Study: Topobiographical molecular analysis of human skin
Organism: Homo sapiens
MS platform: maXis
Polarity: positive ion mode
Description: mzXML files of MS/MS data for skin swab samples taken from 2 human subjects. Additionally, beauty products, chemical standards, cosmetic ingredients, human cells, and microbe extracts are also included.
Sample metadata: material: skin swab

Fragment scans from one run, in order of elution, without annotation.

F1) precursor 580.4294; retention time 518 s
m=115.112 h=11; m=117.092 h=8; m=173.154 h=18; m=214.157 h=11; m=231.197 h=10; m=233.175 h=7
m=269.719 h=8; m=299.746 h=7; m=568.931 h=23; m=569.437 h=38; m=569.934 h=12; m=570.438 h=7
m=571.414 h=18; m=571.909 h=8; m=577.448 h=52; m=577.951 h=78; m=578.449 h=54; m=580.427 h=100

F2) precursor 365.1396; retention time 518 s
m=110.107 h=4; m=123.048 h=3; m=243.101 h=4; m=307.186 h=3; m=363.280 h=2; m=365.135 h=100

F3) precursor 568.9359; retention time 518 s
m=115.112 h=60; m=117.089 h=22; m=173.154 h=80; m=174.156 h=19; m=175.135 h=10; m=214.155 h=13
m=231.196 h=31; m=233.175 h=23; m=243.177 h=12; m=269.719 h=46; m=291.211 h=12; m=298.738 h=14
m=299.243 h=12; m=299.739 h=11; m=327.760 h=14; m=356.782 h=12; m=405.317 h=13; m=568.936 h=100

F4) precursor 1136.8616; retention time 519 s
m=115.113 h=5; m=117.091 h=4; m=118.974 h=5; m=131.104 h=5; m=155.068 h=4; m=173.155 h=7
m=175.133 h=5; m=231.195 h=7; m=232.201 h=5; m=241.907 h=6; m=250.215 h=5; m=253.924 h=4
m=759.886 h=4; m=1015.859 h=4; m=1111.623 h=5; m=1132.729 h=5; m=1133.753 h=4; m=1136.857 h=100

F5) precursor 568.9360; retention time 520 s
m=115.112 h=27; m=117.092 h=11; m=173.154 h=63; m=175.134 h=10; m=212.179 h=7; m=214.155 h=10
m=231.196 h=32; m=232.199 h=8; m=233.178 h=13; m=269.721 h=30; m=272.198 h=11; m=289.237 h=12
m=298.739 h=18; m=299.240 h=8; m=301.218 h=7; m=327.762 h=10; m=347.278 h=7; m=568.933 h=100

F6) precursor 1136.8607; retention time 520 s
m=115.111 h=3; m=173.157 h=4; m=289.229 h=3; m=351.289 h=3; m=449.271 h=4; m=784.504 h=3
m=1101.465 h=3; m=1119.841 h=4; m=1122.108 h=4; m=1131.870 h=2; m=1132.774 h=2; m=1136.857 h=100

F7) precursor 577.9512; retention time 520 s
m=115.112 h=15; m=117.091 h=12; m=173.154 h=25; m=175.132 h=5; m=231.195 h=10; m=233.173 h=8
m=269.719 h=11; m=272.198 h=5; m=298.740 h=7; m=301.219 h=5; m=327.762 h=7; m=568.935 h=59
m=569.437 h=41; m=569.938 h=13; m=570.439 h=5; m=571.411 h=14; m=571.911 h=11; m=577.948 h=100

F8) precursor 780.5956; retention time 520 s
m=115.113 h=19; m=117.092 h=19; m=133.085 h=8; m=157.130 h=10; m=173.153 h=24; m=227.202 h=6
m=233.175 h=12; m=255.228 h=13; m=277.212 h=8; m=298.739 h=8; m=371.240 h=16; m=503.367 h=6
m=582.903 h=8; m=761.531 h=6; m=772.097 h=7; m=774.618 h=6; m=778.649 h=5; m=780.591 h=100

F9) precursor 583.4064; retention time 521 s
m=115.112 h=8; m=117.091 h=4; m=173.154 h=13; m=185.134 h=4; m=214.155 h=8; m=231.196 h=7
m=243.176 h=8; m=272.197 h=6; m=301.217 h=5; m=571.410 h=14; m=571.914 h=23; m=572.414 h=9
m=572.919 h=4; m=579.926 h=73; m=580.427 h=100; m=580.929 h=65; m=581.429 h=28; m=583.407 h=51

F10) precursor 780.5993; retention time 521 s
m=115.076 h=6; m=115.112 h=10; m=116.116 h=4; m=117.091 h=16; m=173.154 h=27; m=174.157 h=5
m=227.202 h=12; m=231.187 h=4; m=233.175 h=6; m=255.234 h=16; m=283.273 h=5; m=427.297 h=7
m=591.531 h=8; m=601.425 h=4; m=659.457 h=6; m=717.521 h=4; m=772.600 h=4; m=780.592 h=100

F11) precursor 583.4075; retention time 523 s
m=115.112 h=8; m=173.155 h=14; m=185.134 h=5; m=214.156 h=10; m=231.196 h=6; m=243.177 h=8
m=272.196 h=6; m=272.699 h=6; m=301.719 h=5; m=571.414 h=9; m=571.909 h=14; m=572.416 h=7
m=572.919 h=5; m=579.925 h=68; m=580.427 h=100; m=580.928 h=55; m=581.429 h=28; m=583.405 h=35

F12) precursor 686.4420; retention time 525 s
m=115.115 h=8; m=151.073 h=9; m=173.152 h=11; m=195.136 h=8; m=233.184 h=11; m=248.081 h=8
m=263.159 h=9; m=283.261 h=19; m=311.214 h=8; m=355.029 h=10; m=458.279 h=9; m=512.382 h=8
m=532.347 h=8; m=585.970 h=10; m=632.422 h=8; m=665.462 h=16; m=666.459 h=16; m=686.437 h=100

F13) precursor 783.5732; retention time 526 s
m=115.112 h=12; m=117.091 h=12; m=173.155 h=24; m=175.131 h=7; m=175.159 h=4; m=227.201 h=5
m=231.195 h=8; m=232.197 h=4; m=233.177 h=5; m=255.232 h=8; m=365.136 h=8; m=366.141 h=5
m=621.414 h=4; m=780.592 h=78; m=781.094 h=100; m=781.175 h=5; m=781.593 h=61; m=783.572 h=60

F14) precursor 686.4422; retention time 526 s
m=95.091 h=10; m=173.152 h=8; m=185.138 h=8; m=214.152 h=8; m=243.171 h=10; m=258.238 h=8
m=281.244 h=8; m=299.193 h=8; m=356.079 h=9; m=385.160 h=9; m=440.198 h=11; m=466.363 h=8
m=488.271 h=9; m=520.319 h=8; m=665.466 h=9; m=666.460 h=11; m=684.824 h=8; m=686.436 h=100

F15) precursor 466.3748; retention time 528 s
m=101.059 h=9; m=107.084 h=7; m=119.086 h=7; m=127.146 h=8; m=149.134 h=10; m=163.112 h=8
m=183.077 h=8; m=194.123 h=7; m=208.146 h=7; m=215.169 h=6; m=237.225 h=6; m=239.150 h=6
m=255.222 h=7; m=375.203 h=7; m=385.291 h=6; m=399.385 h=7; m=421.356 h=6; m=466.373 h=100

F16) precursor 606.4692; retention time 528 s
m=115.111 h=9; m=117.093 h=5; m=173.153 h=14; m=175.131 h=7; m=231.193 h=9; m=233.170 h=10
m=250.203 h=7; m=283.265 h=9; m=301.218 h=7; m=385.810 h=9; m=465.369 h=6; m=597.950 h=35
m=598.460 h=9; m=598.957 h=9; m=599.460 h=6; m=600.434 h=6; m=603.432 h=6; m=606.469 h=100

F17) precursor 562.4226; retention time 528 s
m=117.088 h=14; m=141.115 h=18; m=142.116 h=8; m=147.049 h=10; m=175.133 h=14; m=227.201 h=29
m=228.197 h=8; m=239.095 h=8; m=241.206 h=8; m=270.254 h=8; m=337.772 h=8; m=463.402 h=12
m=480.426 h=10; m=485.382 h=13; m=525.475 h=8; m=559.397 h=11; m=560.910 h=9; m=562.422 h=100

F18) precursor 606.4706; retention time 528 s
m=115.112 h=7; m=117.090 h=7; m=173.154 h=11; m=174.154 h=4; m=231.195 h=4; m=269.716 h=4
m=327.755 h=3; m=356.780 h=3; m=452.843 h=3; m=464.377 h=3; m=597.956 h=30; m=598.455 h=9
m=598.957 h=9; m=599.453 h=5; m=600.430 h=7; m=601.450 h=4; m=603.418 h=4; m=606.466 h=100

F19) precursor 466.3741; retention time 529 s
m=124.118 h=7; m=125.130 h=8; m=127.150 h=7; m=134.103 h=11; m=150.129 h=6; m=152.157 h=6
m=193.119 h=6; m=195.124 h=8; m=215.169 h=6; m=226.947 h=6; m=269.248 h=7; m=281.044 h=6
m=283.258 h=11; m=312.084 h=7; m=349.160 h=6; m=381.328 h=6; m=463.289 h=6; m=466.369 h=100

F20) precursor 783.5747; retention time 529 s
m=115.112 h=16; m=117.092 h=11; m=173.153 h=23; m=174.158 h=5; m=175.132 h=10; m=231.198 h=6
m=234.177 h=9; m=365.137 h=10; m=366.137 h=6; m=768.594 h=7; m=772.579 h=7; m=780.364 h=5
m=780.497 h=6; m=780.590 h=85; m=781.095 h=94; m=781.598 h=48; m=781.788 h=6; m=783.573 h=100

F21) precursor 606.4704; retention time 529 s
m=115.112 h=9; m=117.091 h=5; m=173.154 h=10; m=174.157 h=2; m=231.195 h=5; m=233.173 h=4
m=243.176 h=2; m=250.202 h=2; m=269.719 h=3; m=298.742 h=2; m=327.762 h=2; m=597.956 h=18
m=598.458 h=17; m=598.958 h=6; m=599.465 h=3; m=600.430 h=4; m=600.932 h=3; m=606.468 h=100

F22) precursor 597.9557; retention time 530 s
m=115.113 h=21; m=116.116 h=16; m=117.090 h=22; m=141.114 h=51; m=173.155 h=94; m=174.156 h=21
m=175.135 h=31; m=231.195 h=48; m=232.197 h=18; m=233.175 h=24; m=243.175 h=18; m=269.718 h=36
m=270.219 h=17; m=270.712 h=17; m=272.194 h=16; m=298.738 h=20; m=581.374 h=21; m=597.953 h=100

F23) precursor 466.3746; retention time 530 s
m=128.973 h=11; m=163.071 h=10; m=165.088 h=12; m=175.117 h=10; m=193.125 h=9; m=349.744 h=12
m=365.136 h=10; m=392.407 h=10; m=421.354 h=12; m=422.378 h=14; m=463.398 h=9; m=464.423 h=7
m=466.373 h=100

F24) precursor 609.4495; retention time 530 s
m=115.112 h=8; m=117.091 h=8; m=173.154 h=20; m=175.134 h=6; m=231.194 h=9; m=233.175 h=6
m=269.720 h=5; m=298.741 h=6; m=423.363 h=16; m=597.955 h=35; m=598.458 h=19; m=598.959 h=14
m=600.431 h=14; m=600.938 h=5; m=606.469 h=82; m=606.969 h=94; m=607.471 h=42; m=609.449 h=100

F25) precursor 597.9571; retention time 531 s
m=115.112 h=32; m=117.091 h=27; m=141.112 h=16; m=173.154 h=56; m=174.155 h=13; m=231.195 h=27
m=233.174 h=33; m=241.199 h=16; m=243.175 h=11; m=269.719 h=27; m=270.220 h=13; m=272.202 h=10
m=289.237 h=13; m=298.741 h=29; m=330.236 h=9; m=347.275 h=13; m=405.317 h=11; m=597.955 h=100

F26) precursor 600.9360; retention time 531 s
m=115.112 h=65; m=117.092 h=23; m=141.114 h=44; m=173.154 h=100; m=175.133 h=26; m=231.195 h=55
m=233.176 h=31; m=243.175 h=31; m=269.719 h=21; m=270.218 h=24; m=272.195 h=20; m=298.740 h=25
m=299.242 h=28; m=301.217 h=26; m=597.954 h=72; m=598.455 h=95; m=598.958 h=42; m=600.934 h=38

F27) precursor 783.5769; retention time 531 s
m=115.112 h=12; m=116.115 h=3; m=117.090 h=9; m=173.154 h=15; m=175.135 h=3; m=231.195 h=4
m=233.174 h=4; m=243.173 h=4; m=289.234 h=3; m=365.134 h=17; m=429.280 h=3; m=503.362 h=3
m=772.080 h=3; m=780.593 h=53; m=781.019 h=5; m=781.096 h=100; m=781.596 h=48; m=783.572 h=54

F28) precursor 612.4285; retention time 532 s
m=115.113 h=3; m=173.154 h=6; m=185.134 h=4; m=214.155 h=7; m=231.195 h=4; m=243.176 h=5
m=272.197 h=6; m=301.216 h=4; m=330.745 h=3; m=600.433 h=8; m=600.936 h=7; m=601.436 h=8
m=608.946 h=67; m=609.448 h=100; m=609.950 h=46; m=610.354 h=2; m=610.450 h=18; m=612.427 h=33

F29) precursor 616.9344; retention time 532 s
m=99.084 h=8; m=105.000 h=8; m=117.094 h=18; m=231.196 h=10; m=251.185 h=9; m=280.185 h=9
m=361.853 h=8; m=375.292 h=8; m=442.307 h=8; m=513.331 h=9; m=608.421 h=21; m=608.469 h=11
m=608.936 h=9; m=609.424 h=11; m=613.446 h=17; m=613.984 h=8; m=614.479 h=12; m=616.932 h=100

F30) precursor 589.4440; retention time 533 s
m=115.113 h=26; m=117.092 h=46; m=173.154 h=100; m=174.156 h=15; m=175.133 h=45; m=199.165 h=12
m=231.196 h=26; m=233.173 h=29; m=234.176 h=14; m=289.234 h=14; m=291.217 h=34; m=465.347 h=16
m=466.343 h=15; m=523.394 h=12; m=524.388 h=14; m=586.918 h=17; m=587.413 h=20; m=587.753 h=12

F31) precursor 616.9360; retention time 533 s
m=105.000 h=8; m=191.023 h=6; m=338.224 h=6; m=365.136 h=8; m=411.268 h=6; m=519.315 h=6
m=597.494 h=6; m=598.306 h=8; m=608.419 h=12; m=608.917 h=10; m=609.418 h=8; m=610.430 h=6
m=611.666 h=6; m=613.431 h=17; m=613.923 h=11; m=614.196 h=6; m=614.456 h=6; m=616.933 h=100

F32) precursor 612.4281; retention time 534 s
m=115.113 h=4; m=117.092 h=3; m=173.155 h=10; m=185.136 h=3; m=214.156 h=9; m=243.176 h=7
m=272.197 h=4; m=301.218 h=4; m=330.240 h=3; m=600.432 h=8; m=600.933 h=7; m=601.436 h=6
m=601.940 h=3; m=608.947 h=98; m=609.449 h=100; m=609.949 h=69; m=610.450 h=25; m=612.428 h=38

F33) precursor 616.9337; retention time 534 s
m=110.107 h=9; m=173.154 h=23; m=184.222 h=9; m=233.173 h=14; m=309.282 h=10; m=339.224 h=9
m=361.237 h=13; m=365.132 h=12; m=430.528 h=9; m=554.416 h=9; m=608.413 h=28; m=608.928 h=21
m=609.922 h=10; m=612.929 h=10; m=613.432 h=12; m=613.935 h=19; m=614.438 h=12; m=616.933 h=100

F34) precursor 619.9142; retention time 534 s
m=115.113 h=18; m=161.135 h=11; m=173.152 h=13; m=231.078 h=11; m=252.166 h=12; m=280.694 h=12
m=305.214 h=14; m=309.204 h=10; m=339.288 h=12; m=356.777 h=11; m=608.412 h=15; m=616.502 h=16
m=616.581 h=17; m=616.934 h=100; m=617.434 h=49; m=617.525 h=14; m=617.930 h=29; m=619.914 h=56

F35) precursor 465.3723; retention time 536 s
m=93.069 h=4; m=119.091 h=4; m=127.074 h=4; m=129.987 h=4; m=169.053 h=4; m=171.137 h=6
m=221.142 h=4; m=227.198 h=11; m=263.176 h=4; m=264.225 h=4; m=315.295 h=4; m=344.975 h=4
m=414.355 h=4; m=422.362 h=4; m=440.807 h=4; m=462.378 h=4; m=463.354 h=10; m=465.368 h=100

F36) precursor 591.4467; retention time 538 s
m=101.063 h=9; m=115.113 h=15; m=117.091 h=11; m=173.152 h=24; m=174.155 h=10; m=175.135 h=32
m=231.196 h=19; m=233.173 h=22; m=262.202 h=10; m=272.696 h=10; m=295.192 h=18; m=319.194 h=13
m=349.260 h=12; m=351.255 h=8; m=580.371 h=9; m=588.803 h=8; m=589.375 h=9; m=591.445 h=100

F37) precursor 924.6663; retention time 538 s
m=227.201 h=6; m=229.919 h=3; m=250.913 h=2; m=319.933 h=4; m=321.930 h=9; m=339.939 h=2
m=341.937 h=4; m=342.923 h=2; m=433.947 h=2; m=451.948 h=3; m=453.953 h=5; m=545.956 h=2
m=565.967 h=5; m=677.975 h=10; m=678.971 h=2; m=789.987 h=9; m=922.010 h=100; m=923.013 h=22

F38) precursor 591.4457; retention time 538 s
m=115.111 h=15; m=117.090 h=11; m=173.155 h=17; m=175.033 h=6; m=175.131 h=9; m=228.087 h=7
m=231.193 h=9; m=250.209 h=8; m=269.722 h=11; m=291.213 h=9; m=357.788 h=7; m=365.134 h=9
m=588.410 h=8; m=588.774 h=9; m=589.092 h=10; m=589.444 h=9; m=589.729 h=10; m=591.445 h=100

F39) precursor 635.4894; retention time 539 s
m=111.085 h=4; m=115.112 h=9; m=117.091 h=5; m=173.155 h=7; m=231.196 h=4; m=298.741 h=7
m=429.287 h=5; m=538.429 h=4; m=626.978 h=19; m=627.469 h=7; m=627.979 h=7; m=629.434 h=4
m=629.469 h=5; m=632.570 h=4; m=633.417 h=6; m=633.460 h=6; m=633.719 h=4; m=635.489 h=100

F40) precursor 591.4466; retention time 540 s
m=118.095 h=11; m=173.155 h=10; m=213.167 h=8; m=231.186 h=10; m=233.176 h=9; m=234.175 h=8
m=251.163 h=7; m=263.227 h=7; m=297.236 h=8; m=301.226 h=9; m=310.222 h=7; m=319.232 h=9
m=327.769 h=10; m=337.031 h=8; m=399.155 h=8; m=588.069 h=8; m=589.436 h=17; m=591.444 h=100

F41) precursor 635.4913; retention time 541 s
m=115.115 h=3; m=117.092 h=3; m=173.152 h=7; m=175.133 h=3; m=231.197 h=3; m=233.174 h=3
m=241.198 h=2; m=283.261 h=2; m=298.738 h=2; m=299.238 h=2; m=356.790 h=2; m=626.975 h=15
m=627.478 h=13; m=627.978 h=4; m=629.453 h=4; m=629.949 h=4; m=633.400 h=2; m=635.490 h=100

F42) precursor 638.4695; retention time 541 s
m=115.112 h=10; m=117.092 h=13; m=173.153 h=19; m=231.194 h=6; m=233.177 h=6; m=269.717 h=5
m=270.221 h=6; m=298.745 h=8; m=626.972 h=13; m=627.473 h=13; m=627.978 h=11; m=629.454 h=7
m=629.951 h=10; m=630.456 h=7; m=635.490 h=100; m=635.991 h=75; m=636.492 h=40; m=638.468 h=90

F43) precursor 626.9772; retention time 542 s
m=115.112 h=36; m=173.153 h=61; m=231.194 h=54; m=233.177 h=23; m=243.174 h=21; m=269.719 h=17
m=270.218 h=22; m=291.215 h=19; m=298.738 h=16; m=327.761 h=19; m=328.263 h=27; m=330.244 h=17
m=414.823 h=14; m=463.365 h=16; m=619.794 h=13; m=623.471 h=29; m=625.471 h=15; m=626.977 h=100

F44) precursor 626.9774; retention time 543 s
m=115.113 h=19; m=117.090 h=12; m=173.154 h=51; m=174.156 h=10; m=175.134 h=10; m=231.195 h=26
m=233.175 h=18; m=269.719 h=21; m=272.198 h=8; m=289.240 h=9; m=291.218 h=8; m=298.740 h=16
m=301.220 h=12; m=327.763 h=12; m=347.282 h=10; m=356.781 h=10; m=624.788 h=9; m=626.976 h=100

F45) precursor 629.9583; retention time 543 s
m=115.112 h=43; m=117.091 h=16; m=173.154 h=100; m=174.154 h=18; m=214.155 h=26; m=231.196 h=61
m=233.175 h=26; m=243.175 h=17; m=269.721 h=42; m=272.195 h=17; m=283.266 h=27; m=327.762 h=39
m=405.321 h=18; m=463.355 h=17; m=626.975 h=57; m=627.475 h=79; m=627.978 h=43; m=629.952 h=34

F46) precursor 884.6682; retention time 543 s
m=144.112 h=4; m=189.155 h=4; m=226.876 h=4; m=227.200 h=100; m=228.202 h=18; m=229.206 h=10
m=233.150 h=6; m=244.842 h=4; m=255.231 h=9; m=264.280 h=5; m=272.261 h=4; m=283.265 h=7
m=309.140 h=4; m=358.819 h=4; m=441.279 h=4; m=453.186 h=4; m=882.609 h=11; m=884.666 h=50

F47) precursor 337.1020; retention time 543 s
m=107.074 h=6; m=196.396 h=7; m=337.103 h=100

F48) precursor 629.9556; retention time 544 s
m=115.112 h=37; m=117.091 h=18; m=173.154 h=92; m=175.133 h=14; m=214.154 h=21; m=231.195 h=31
m=233.174 h=23; m=243.178 h=22; m=269.718 h=36; m=270.221 h=17; m=272.197 h=15; m=298.740 h=26
m=299.243 h=17; m=301.220 h=14; m=626.976 h=76; m=627.477 h=100; m=627.979 h=37; m=629.954 h=37

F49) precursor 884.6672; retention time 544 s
m=163.074 h=10; m=199.167 h=15; m=227.200 h=100; m=228.205 h=12; m=243.161 h=11; m=255.231 h=16
m=256.239 h=11; m=269.699 h=11; m=306.901 h=11; m=319.216 h=10; m=351.237 h=10; m=407.251 h=10
m=545.371 h=10; m=546.709 h=9; m=641.465 h=11; m=882.608 h=16; m=883.109 h=17; m=884.665 h=96

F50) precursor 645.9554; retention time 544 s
m=95.086 h=8; m=137.132 h=9; m=151.014 h=8; m=175.148 h=8; m=237.082 h=12; m=297.291 h=8
m=309.204 h=19; m=338.221 h=9; m=443.847 h=8; m=447.149 h=8; m=541.390 h=9; m=576.484 h=9
m=641.957 h=16; m=642.457 h=25; m=642.942 h=12; m=643.471 h=14; m=643.959 h=8; m=645.955 h=100

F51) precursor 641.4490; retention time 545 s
m=115.112 h=2; m=173.154 h=9; m=214.156 h=4; m=231.195 h=4; m=243.177 h=3; m=272.196 h=3
m=427.305 h=2; m=629.453 h=4; m=629.955 h=5; m=630.456 h=3; m=637.968 h=88; m=638.469 h=100
m=638.970 h=52; m=639.470 h=17; m=641.447 h=24

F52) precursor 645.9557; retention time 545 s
m=173.157 h=7; m=267.238 h=9; m=280.175 h=10; m=282.248 h=6; m=309.204 h=9; m=367.243 h=6
m=622.100 h=6; m=627.544 h=8; m=641.457 h=11; m=642.092 h=6; m=642.351 h=7; m=642.448 h=11
m=642.784 h=6; m=642.972 h=9; m=643.494 h=10; m=643.531 h=9; m=644.010 h=6; m=645.950 h=100

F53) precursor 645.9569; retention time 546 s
m=115.111 h=10; m=159.137 h=7; m=173.155 h=10; m=191.184 h=7; m=267.231 h=9; m=280.193 h=6
m=281.242 h=10; m=637.438 h=12; m=637.942 h=17; m=640.948 h=7; m=640.997 h=7; m=641.443 h=7
m=641.950 h=11; m=642.451 h=20; m=642.955 h=8; m=643.478 h=7; m=643.493 h=12; m=645.953 h=100

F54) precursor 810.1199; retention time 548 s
m=102.099 h=8; m=115.109 h=18; m=117.091 h=23; m=133.086 h=9; m=173.153 h=19; m=175.130 h=14
m=227.200 h=13; m=231.166 h=8; m=231.204 h=15; m=233.176 h=12; m=283.260 h=12; m=407.308 h=11
m=641.450 h=8; m=796.422 h=8; m=801.086 h=9; m=806.658 h=8; m=808.488 h=12; m=810.116 h=100

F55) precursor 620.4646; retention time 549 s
m=102.099 h=10; m=115.110 h=27; m=116.113 h=16; m=117.090 h=30; m=173.155 h=65; m=175.133 h=21
m=231.194 h=22; m=232.201 h=12; m=233.177 h=26; m=249.210 h=11; m=269.720 h=17; m=349.264 h=21
m=617.504 h=11; m=617.807 h=15; m=618.421 h=21; m=618.482 h=10; m=618.575 h=10; m=620.467 h=100

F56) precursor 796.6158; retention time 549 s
m=173.155 h=3; m=227.201 h=100; m=227.242 h=2; m=228.203 h=15; m=255.234 h=9; m=283.265 h=4
m=298.738 h=3; m=745.508 h=2; m=786.536 h=3; m=792.668 h=3; m=793.554 h=5; m=794.561 h=2
m=794.638 h=3; m=795.057 h=2; m=796.613 h=97

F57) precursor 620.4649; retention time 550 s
m=115.111 h=17; m=117.090 h=33; m=173.153 h=35; m=174.159 h=18; m=175.133 h=24; m=233.175 h=19
m=234.177 h=11; m=291.215 h=13; m=349.254 h=12; m=465.345 h=13; m=582.428 h=14; m=599.430 h=12
m=617.461 h=11; m=617.538 h=11; m=617.818 h=10; m=618.149 h=10; m=618.495 h=10; m=620.463 h=100

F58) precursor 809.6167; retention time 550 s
m=101.097 h=6; m=115.112 h=22; m=117.091 h=15; m=173.155 h=23; m=199.175 h=6; m=227.178 h=6
m=227.199 h=16; m=231.196 h=14; m=283.264 h=10; m=284.271 h=7; m=291.227 h=6; m=303.899 h=6
m=365.137 h=10; m=366.146 h=11; m=369.273 h=8; m=807.550 h=12; m=808.047 h=10; m=809.613 h=100

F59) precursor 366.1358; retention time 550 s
m=109.102 h=11; m=151.097 h=21; m=152.101 h=9; m=184.887 h=9; m=243.106 h=13; m=265.182 h=9
m=364.077 h=10; m=366.139 h=100

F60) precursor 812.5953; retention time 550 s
m=115.111 h=13; m=173.154 h=28; m=227.200 h=9; m=231.195 h=12; m=233.178 h=22; m=255.238 h=10
m=283.267 h=12; m=284.269 h=8; m=291.221 h=9; m=365.134 h=15; m=764.521 h=9; m=807.713 h=8
m=809.614 h=88; m=809.829 h=9; m=810.117 h=100; m=810.437 h=10; m=810.614 h=66; m=812.592 h=49

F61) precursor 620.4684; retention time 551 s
m=101.099 h=12; m=115.112 h=21; m=117.091 h=27; m=173.153 h=35; m=175.136 h=18; m=195.108 h=14
m=278.732 h=12; m=289.236 h=17; m=291.226 h=20; m=308.743 h=13; m=401.179 h=11; m=479.363 h=12
m=531.013 h=12; m=612.460 h=11; m=617.501 h=26; m=618.480 h=12; m=618.519 h=15; m=620.464 h=100

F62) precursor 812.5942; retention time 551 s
m=115.113 h=6; m=117.091 h=16; m=173.154 h=39; m=228.205 h=7; m=231.199 h=8; m=233.174 h=9
m=239.151 h=7; m=283.260 h=13; m=284.268 h=6; m=291.217 h=7; m=365.138 h=10; m=801.105 h=8
m=807.400 h=7; m=809.615 h=70; m=810.116 h=100; m=810.556 h=8; m=810.616 h=55; m=812.590 h=60

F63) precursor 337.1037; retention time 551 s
m=130.997 h=7; m=151.100 h=6; m=167.174 h=7; m=256.252 h=8; m=303.302 h=5; m=322.324 h=7
m=335.190 h=7; m=337.103 h=100

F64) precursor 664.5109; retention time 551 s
m=173.153 h=19; m=231.196 h=9; m=255.228 h=8; m=256.242 h=7; m=284.270 h=7; m=290.227 h=8
m=291.215 h=6; m=308.243 h=7; m=327.755 h=7; m=371.241 h=10; m=655.997 h=22; m=656.480 h=11
m=658.985 h=8; m=661.457 h=7; m=661.512 h=13; m=662.148 h=8; m=662.471 h=7; m=664.509 h=100

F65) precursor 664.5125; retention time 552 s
m=115.111 h=9; m=116.950 h=4; m=117.091 h=8; m=173.155 h=15; m=175.133 h=8; m=199.170 h=6
m=252.191 h=4; m=256.236 h=5; m=269.718 h=5; m=339.286 h=5; m=655.996 h=17; m=656.497 h=13
m=657.528 h=4; m=659.472 h=4; m=662.460 h=6; m=662.504 h=7; m=662.550 h=4; m=664.510 h=100

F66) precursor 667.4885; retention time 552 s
m=115.073 h=7; m=115.113 h=10; m=117.090 h=13; m=173.154 h=29; m=175.133 h=17; m=269.718 h=8
m=356.784 h=7; m=503.347 h=6; m=655.997 h=9; m=656.490 h=16; m=657.000 h=7; m=657.492 h=7
m=664.511 h=81; m=664.752 h=6; m=664.898 h=8; m=665.013 h=100; m=665.513 h=45; m=667.489 h=66

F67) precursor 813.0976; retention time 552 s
m=115.111 h=33; m=117.092 h=20; m=173.155 h=32; m=231.195 h=15; m=233.174 h=19; m=283.262 h=18
m=365.136 h=21; m=801.111 h=8; m=803.588 h=8; m=809.027 h=9; m=809.105 h=9; m=809.615 h=67
m=810.114 h=100; m=810.620 h=67; m=810.794 h=11; m=810.880 h=8; m=811.119 h=27; m=813.098 h=45

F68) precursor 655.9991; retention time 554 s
m=115.111 h=22; m=117.091 h=14; m=173.155 h=47; m=215.078 h=9; m=231.199 h=10; m=232.199 h=12
m=243.178 h=14; m=269.715 h=32; m=298.745 h=15; m=309.285 h=10; m=328.261 h=12; m=359.275 h=11
m=401.226 h=12; m=637.493 h=16; m=653.498 h=17; m=653.547 h=13; m=654.470 h=11; m=655.994 h=100

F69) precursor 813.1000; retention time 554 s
m=99.080 h=6; m=115.111 h=18; m=117.089 h=11; m=173.155 h=31; m=174.157 h=7; m=175.139 h=9
m=231.194 h=11; m=233.177 h=9; m=801.102 h=7; m=801.613 h=9; m=809.612 h=100; m=810.117 h=100
m=810.547 h=8; m=810.619 h=76; m=810.873 h=6; m=811.120 h=42; m=811.270 h=6; m=813.092 h=46

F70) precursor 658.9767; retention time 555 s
m=115.075 h=15; m=115.113 h=31; m=117.093 h=18; m=173.153 h=62; m=174.158 h=25; m=214.153 h=27
m=231.196 h=35; m=233.175 h=26; m=234.178 h=22; m=241.200 h=21; m=269.718 h=24; m=272.195 h=16
m=298.740 h=21; m=299.244 h=16; m=656.000 h=100; m=656.496 h=80; m=657.000 h=48; m=658.979 h=15

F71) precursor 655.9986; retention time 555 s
m=115.111 h=18; m=117.092 h=14; m=173.154 h=62; m=175.132 h=7; m=231.196 h=25; m=232.198 h=6
m=233.173 h=21; m=243.175 h=7; m=269.719 h=13; m=272.194 h=13; m=272.697 h=7; m=298.744 h=15
m=301.219 h=6; m=327.764 h=15; m=359.257 h=9; m=365.787 h=7; m=653.489 h=7; m=655.997 h=100

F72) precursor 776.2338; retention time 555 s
m=167.054 h=19; m=223.064 h=42; m=225.042 h=41; m=255.231 h=22; m=267.002 h=25; m=285.010 h=36
m=299.061 h=68; m=300.056 h=18; m=355.067 h=26; m=359.029 h=16; m=371.101 h=100; m=372.103 h=20
m=373.100 h=22; m=430.082 h=19; m=445.116 h=68; m=446.121 h=29; m=503.106 h=36; m=773.581 h=17

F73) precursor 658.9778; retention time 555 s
m=115.112 h=40; m=117.092 h=23; m=173.154 h=60; m=174.160 h=17; m=175.134 h=20; m=231.197 h=32
m=233.175 h=42; m=243.179 h=28; m=269.721 h=28; m=289.238 h=19; m=291.216 h=13; m=298.740 h=25
m=327.761 h=22; m=347.269 h=15; m=655.996 h=89; m=656.499 h=100; m=657.000 h=50; m=658.979 h=25

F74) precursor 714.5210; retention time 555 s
m=112.091 h=10; m=116.079 h=11; m=184.077 h=11; m=215.125 h=10; m=227.202 h=11; m=228.162 h=10
m=243.211 h=10; m=243.940 h=11; m=298.741 h=13; m=305.252 h=10; m=315.292 h=10; m=343.183 h=10
m=361.230 h=11; m=541.677 h=11; m=651.941 h=22; m=669.963 h=16; m=711.574 h=15; m=714.522 h=100
